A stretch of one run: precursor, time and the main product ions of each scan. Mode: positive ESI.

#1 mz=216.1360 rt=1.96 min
67.9523;223
69.9447;261
92.8980;163
93.9795;201
116.1072;338
117.1110;583
118.0056;279
131.9318;219
133.9264;364
140.0309;257
140.8308;206
141.0157;330
142.9133;193
156.0987;167
159.0052;694
159.8589;223
163.1463;446
166.9717;171
173.1428;210
178.9634;257
183.9333;279
195.0799;193
195.2206;334
199.0183;184
201.0441;999

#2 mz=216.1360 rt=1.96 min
78.9988;316
86.0168;289
115.0328;959
116.1088;279
117.1090;279
128.9779;326
130.9874;363
131.0054;419
131.0345;360
133.9260;559
141.0112;347
142.9074;700
142.9347;233
152.9055;950
156.0800;233
157.0101;354
159.0208;428
159.0429;251
160.9102;624
171.0291;251
171.0560;223
174.0194;287
174.1486;410
175.0198;221
175.0329;431
178.0061;810
178.9674;298
182.0328;241
183.9249;361
183.9406;431
191.0926;438
198.1831;251
199.1129;223
201.0459;999
202.0826;223
204.0808;372

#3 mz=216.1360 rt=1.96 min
76.0779;852
83.0524;152
84.0834;186
101.0222;628
102.0159;341
116.1070;479
116.9800;147
121.0095;431
131.0877;184
133.0171;209
133.1058;217
133.9267;999
136.9259;178
137.9260;225
141.0107;417
142.9052;232
149.0036;256
156.0362;163
158.0370;201
158.8974;209
158.9994;248
160.0056;209
169.0072;473
172.0478;194
175.0583;635
176.1180;155
178.0181;155
183.0196;201
183.9329;356
185.9384;302
193.0665;186
198.0303;728
200.0604;155
201.0469;722
201.0591;151

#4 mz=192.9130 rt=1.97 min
86.9498;135
93.0742;201
95.9368;163
105.0305;163
109.9481;298
109.9903;161
111.9443;135
115.0428;144
116.0298;240
116.9662;269
117.1056;259
122.0845;134
122.9810;125
125.0714;624
128.9638;154
132.9867;173
135.9257;144
136.9340;296
137.0196;250
148.9583;135
149.0177;221
149.1342;163
150.9310;125
152.0108;135
153.9749;141
154.9448;230
154.9954;152
156.1368;259
174.1452;365
175.0120;154
176.0489;999
176.9568;951
177.0534;192
178.0691;163
179.0147;163
181.0174;384

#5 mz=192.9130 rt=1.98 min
65.9409;125
69.0694;59
70.0634;77
72.9366;90
85.9533;126
98.9557;95
101.9665;81
106.0749;85
107.9620;107
109.9474;149
109.9728;63
111.9856;203
121.1042;122
122.0977;117
123.0776;117
125.0654;69
125.0755;168
125.9718;175
128.9658;149
130.0061;67
130.0459;85
133.0074;63
133.9213;77
135.0456;175
136.0089;59
150.9835;93
150.9961;172
151.9408;63
154.9365;99
155.0277;220
174.1453;234
176.0498;999
176.9590;225
177.0307;63
178.0628;189
178.1000;149

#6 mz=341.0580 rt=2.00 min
62.9418;344
79.9439;546
88.0442;462
109.1340;386
117.8575;378
145.1247;361
149.1343;319
152.0657;436
161.0378;739
174.8042;714
182.9207;319
192.9309;436
211.0735;411
211.8619;361
224.0987;722
224.8599;369
228.8524;311
232.8651;479
239.2914;311
253.8985;386
255.2038;848
256.8746;378
257.2649;336
261.2764;411
276.9946;378
279.1112;386
287.9254;462
298.0643;420
301.0111;325
301.0764;999

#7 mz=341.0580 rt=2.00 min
135.1371;191
137.0892;192
143.0848;493
169.9528;212
173.8688;308
180.9872;151
186.9686;226
195.9877;164
216.9985;205
226.0444;999
226.9258;198
227.8613;233
231.7418;171
239.0660;329
244.9670;205
248.9435;157
250.0272;157
251.0927;185
253.1997;198
256.2575;219
265.1310;383
270.1780;157
278.9658;185
280.9906;192
281.8832;445
282.8948;171
295.0471;157
297.1263;171
298.1715;342
299.1058;219
300.0855;335
301.0668;253
304.0817;157
308.1106;233
325.1950;372
326.2281;168

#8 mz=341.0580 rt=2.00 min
98.9709;999
139.9966;192
161.1280;240
165.0115;208
172.8691;344
200.8804;206
200.8960;224
216.9123;280
228.8966;208
230.0498;200
236.9285;247
240.9886;359
241.0332;376
243.1401;296
243.2112;839
244.8484;232
258.8808;208
259.8570;407
261.8768;312
263.8853;192
278.8586;200
280.1249;487
280.9745;193
280.9925;720
285.1788;200
297.1176;280
298.0775;368
298.1627;280
299.1626;416
301.0723;386
303.9115;416
305.1338;376
325.1956;232
326.9648;464
327.1513;272
327.1874;312

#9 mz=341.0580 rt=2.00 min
133.0064;180
144.9237;401
150.0275;303
152.0597;156
153.1235;229
168.0954;213
172.8575;195
185.0095;197
186.8884;205
188.8744;278
194.0318;164
195.0299;156
196.0201;197
204.9624;172
209.0506;188
213.1157;188
215.0307;442
229.1210;287
230.0819;213
239.8438;213
242.8295;475
252.0663;409
255.1135;999
256.8669;172
256.9655;172
257.0262;180
259.9469;205
265.0586;197
273.8598;295
296.0655;172
297.9998;229
301.0793;409
302.3715;229
304.9943;283
308.0789;221
323.1584;426

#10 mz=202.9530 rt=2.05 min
64.9647;844
78.9975;525
114.8828;410
116.9832;845
136.9875;443
140.9500;525
142.9098;679
149.8557;999
151.8889;896
151.9958;700
163.0093;500
164.9752;741
165.0566;412
166.0609;587
169.0139;618
169.1058;536
177.0627;453
182.9893;566
186.0563;536
187.0242;704

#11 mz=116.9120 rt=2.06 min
58.0639;999
60.9882;696
90.0424;908
102.0108;484

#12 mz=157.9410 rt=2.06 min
72.9877;545
86.0193;629
99.9976;908
101.0184;419
105.0669;817
106.9925;636
116.0508;999
116.9748;356
116.9827;516
124.8934;417
134.0395;636
143.0885;515

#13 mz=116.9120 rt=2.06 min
102.0143;999

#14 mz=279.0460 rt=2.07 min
150.0771;315
201.0457;999
202.0495;79

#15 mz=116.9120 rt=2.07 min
60.9834;325
102.0130;999

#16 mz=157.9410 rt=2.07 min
63.0221;370
72.9864;999
78.9950;351
105.0721;518
106.9908;574
116.0278;888
116.0474;962
116.9710;976
119.0459;273
133.0665;314
135.0270;537
141.9957;537
142.9053;296
144.0985;240

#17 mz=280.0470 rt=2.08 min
150.0781;655
151.0805;137
156.9948;67
163.9948;43
201.0455;999
202.0497;179
213.8933;59

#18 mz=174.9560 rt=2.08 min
63.0031;68
72.9863;79
78.9912;99
96.9585;175
106.9931;532
107.0515;72
115.0320;85
116.9770;999
130.0065;47
132.0894;42
137.9665;55
137.9899;74
148.0712;106
158.0047;364
158.0625;55
159.0204;42

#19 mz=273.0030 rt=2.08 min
144.9138;248
161.0333;211
166.8826;635
166.9676;237
167.0364;220
168.1829;304
170.9848;211
184.0184;310
185.9877;175
186.9711;194
187.0151;242
188.0311;196
188.9070;999
190.9492;366
191.0986;268
193.0437;253
194.9549;186
198.0321;191
206.9171;478
212.8940;211
227.0068;192
229.0267;691
229.0506;366
231.0391;253
233.0425;232
234.9058;525
235.1708;263
241.0334;320
248.9780;294
255.0519;365
255.0704;208
255.0835;272
255.1432;186
257.0197;330
257.0551;573
257.0965;294

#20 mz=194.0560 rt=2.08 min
72.9377;163
73.9330;169
92.9040;154
95.0093;108
106.9892;194
107.0511;144
109.0254;128
110.9633;144
110.9982;159
111.9419;170
113.9645;154
114.9902;144
115.0317;262
116.9807;165
120.9519;118
122.0906;154
132.9635;111
135.0483;588
136.9845;277
136.9948;127
137.0458;216
142.1266;123
152.1373;252
153.0619;154
154.9926;185
155.0294;705
156.0271;108
157.0072;581
165.0399;154
166.0656;123
169.0596;103
175.0196;999
176.9518;285
176.9615;107
178.0158;139
178.9619;113

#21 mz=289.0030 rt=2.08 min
103.0368;168
133.9226;229
141.9743;246
150.9732;243
157.0105;275
159.0224;337
160.9643;246
161.9227;579
175.0193;965
175.0611;153
176.0224;205
185.0355;235
185.0483;163
188.9049;597
200.9225;285
204.9369;423
204.9538;961
206.9172;249
209.0387;163
211.0157;215
211.0544;999
222.9621;388
227.0457;415
233.9047;155
234.0136;174
245.0385;330
245.0726;191
247.9754;167
248.9214;205
248.9756;146
250.9514;183
250.9678;250
255.0455;424
271.0360;169
272.0423;209
273.0589;309

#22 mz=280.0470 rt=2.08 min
150.0769;999
151.0825;84
201.0459;765
202.0514;114

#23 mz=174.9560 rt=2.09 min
72.9886;66
96.9617;54
106.9926;386
116.9766;999
147.0471;41
158.0019;331

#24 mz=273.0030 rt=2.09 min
109.9738;82
128.8755;93
128.9572;180
137.9578;155
143.0283;82
145.0055;85
157.9670;162
165.9149;87
166.0442;132
168.0555;130
172.9346;122
178.0683;92
179.0232;98
184.8559;95
184.9676;262
185.0403;160
186.9074;100
186.9769;102
188.9080;999
189.0366;127
195.9270;85
198.9305;97
200.0477;87
204.9276;95
206.9149;549
213.9477;125
215.0835;110
217.0168;94
217.1666;107
229.0583;85
232.9342;82
234.0027;95
234.9088;146
237.0457;284
254.0581;95
254.9816;95

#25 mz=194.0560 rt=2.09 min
92.9630;88
102.0388;76
106.9884;121
107.0566;88
113.0256;84
113.9456;202
113.9689;126
114.0553;177
114.0746;147
114.9492;110
114.9765;118
121.0475;84
121.9711;122
129.0146;147
131.0255;126
132.9635;169
133.0370;114
135.0398;999
136.0509;222
138.0513;88
138.0686;114
139.0024;118
149.1022;88
151.0806;105
152.0090;92
152.9634;76
153.0066;101
153.1113;110
153.9725;122
155.0310;211
155.9765;147
157.0053;244
175.0189;487
175.0277;128
176.9596;215
179.9906;110

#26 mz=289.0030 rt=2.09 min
146.0377;77
147.0228;92
159.0217;64
159.0304;136
160.9612;384
161.9177;337
175.0202;264
185.0359;76
186.9718;107
188.9094;194
189.9100;129
201.0690;89
204.9523;999
205.0428;158
205.9148;96
206.9120;110
208.0520;64
209.0375;136
211.0547;67
213.0331;103
222.9628;317
227.0504;264
228.0627;90
230.1254;80
246.0335;126
248.8943;64
250.9203;113
250.9397;67
250.9526;213
251.0396;66
253.9624;77
255.0477;87
272.9568;77
273.0513;205
274.9848;84
275.1652;64

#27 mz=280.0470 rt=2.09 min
150.0784;999
151.0799;74
201.0462;808
202.0536;148
213.8881;49

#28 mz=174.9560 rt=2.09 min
60.9864;64
72.0028;47
72.9842;130
72.9891;210
78.9499;87
78.9978;235
94.9662;58
96.9643;143
104.9958;54
106.9912;585
107.0506;167
115.0330;126
116.9699;416
116.9780;999
118.0746;70
121.0675;45
122.0643;97
126.9172;62
131.0681;64
132.9901;66
133.0495;68
133.0822;93
135.0458;101
148.0789;93
157.0294;89
158.0019;361
158.0598;99
160.0502;52
161.1170;62

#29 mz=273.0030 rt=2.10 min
99.0820;157
102.0894;82
128.8690;244
170.9363;109
171.0604;96
172.8600;80
185.0916;82
187.0010;104
187.9115;93
188.8838;74
188.9073;582
189.9331;154
190.9436;77
206.9167;999
209.0910;74
212.9711;72
213.0424;104
215.9422;175
216.1569;77
229.0709;106
230.9307;74
233.9162;82
233.9981;83
234.9136;455
235.0527;174
235.0648;71
235.9236;90
236.0181;80
237.0609;151
239.0228;112
254.9884;74
255.0683;76
255.1722;168
255.9555;112
257.0234;154
257.1308;154

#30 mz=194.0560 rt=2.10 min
106.9901;97
107.9617;62
113.0239;78
113.9652;673
116.9714;178
120.0561;73
122.0393;62
123.9551;86
125.9751;66
132.9671;124
132.9870;81
135.0442;999
138.0114;65
138.9651;73
138.9993;116
139.1112;407
145.9457;97
147.0241;77
147.0809;57
148.9850;57
150.0336;143
150.9846;78
151.9601;67
154.0337;89
155.0301;250
155.9704;127
157.0114;81
159.0756;62
170.0198;124
171.0555;73
173.0426;57
175.0114;248
175.0491;81
175.1530;62
176.1027;57
176.9548;449

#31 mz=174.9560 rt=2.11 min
52.9508;60
60.9880;233
72.9869;170
78.9525;47
79.0006;78
86.0177;314
88.9796;147
91.0000;49
93.9763;97
94.9656;50
96.9626;423
98.0994;72
106.9929;945
107.0464;83
107.0579;50
108.0523;188
115.0363;83
116.9641;138
116.9784;999
124.8937;60
130.0047;92
133.0090;44
135.0462;383
137.0579;53
143.0217;75
148.0767;364
149.0394;67
149.0535;55
158.0022;881
158.0557;122
159.0085;72
159.0580;65
159.0702;71
160.0804;53
161.0519;92
164.0370;44

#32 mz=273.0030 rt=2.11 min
132.9162;121
136.9753;92
141.0159;121
144.9114;385
158.0058;128
162.9445;144
166.0471;92
172.8625;186
172.8734;183
173.8727;328
183.0095;184
183.9713;141
183.9961;92
184.0128;89
187.9261;121
188.9064;999
189.9434;89
190.9462;134
191.9848;89
193.0471;108
193.9191;92
193.9512;98
197.0975;344
197.1224;131
206.9164;311
211.0538;115
214.9104;135
214.9223;308
218.9353;98
233.1102;92
234.8948;142
234.9136;193
237.0412;274
255.0786;108
257.1017;125
258.0861;141

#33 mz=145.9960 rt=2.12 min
78.9979;167
86.0183;213
87.9041;54
88.9819;321
102.0157;81
127.0407;69
127.0510;43
130.0072;999

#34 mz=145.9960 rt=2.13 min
60.9886;43
78.9995;332
82.0400;53
86.0192;310
88.9818;412
102.0138;52
105.0367;57
130.0068;999

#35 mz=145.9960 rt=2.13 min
77.0399;42
78.9866;98
78.9977;448
82.0991;45
86.0183;243
88.9832;414
91.0614;80
115.0291;52
118.0660;267
121.0494;47
130.0063;999
130.0755;42
131.0102;147

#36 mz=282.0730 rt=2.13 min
150.0780;999
151.0816;126
239.0604;44
241.0753;126

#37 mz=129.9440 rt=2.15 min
105.0446;999
116.0636;518

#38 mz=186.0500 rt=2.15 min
78.9990;242
82.0631;999
83.0478;795
95.0882;158
98.9680;415
99.0684;277
100.9652;593
102.0106;317
102.9511;277
111.9627;424
112.1081;254
123.0555;196
130.0127;369
130.1222;219
135.0221;184
142.0158;265
143.0244;173
143.0805;161
143.9305;196
145.0124;346
145.9735;184
146.0582;277
147.0145;472
148.0211;322
150.0929;392
158.1035;217
170.0149;288
170.0339;171
171.0282;173
171.0606;205

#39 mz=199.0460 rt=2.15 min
70.0645;58
72.9866;78
78.9970;57
88.9772;42
106.9918;529
116.9769;999
153.1020;248
158.0031;442
181.1004;128

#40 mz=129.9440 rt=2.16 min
61.0100;999
82.0089;490

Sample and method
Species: Lecanicillium psalliotae
Instrument: Xevo TQ MS
Strain: H35
Medium: white rice
Dataset: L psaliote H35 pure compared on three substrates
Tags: Hyperparasite fungi
Accession: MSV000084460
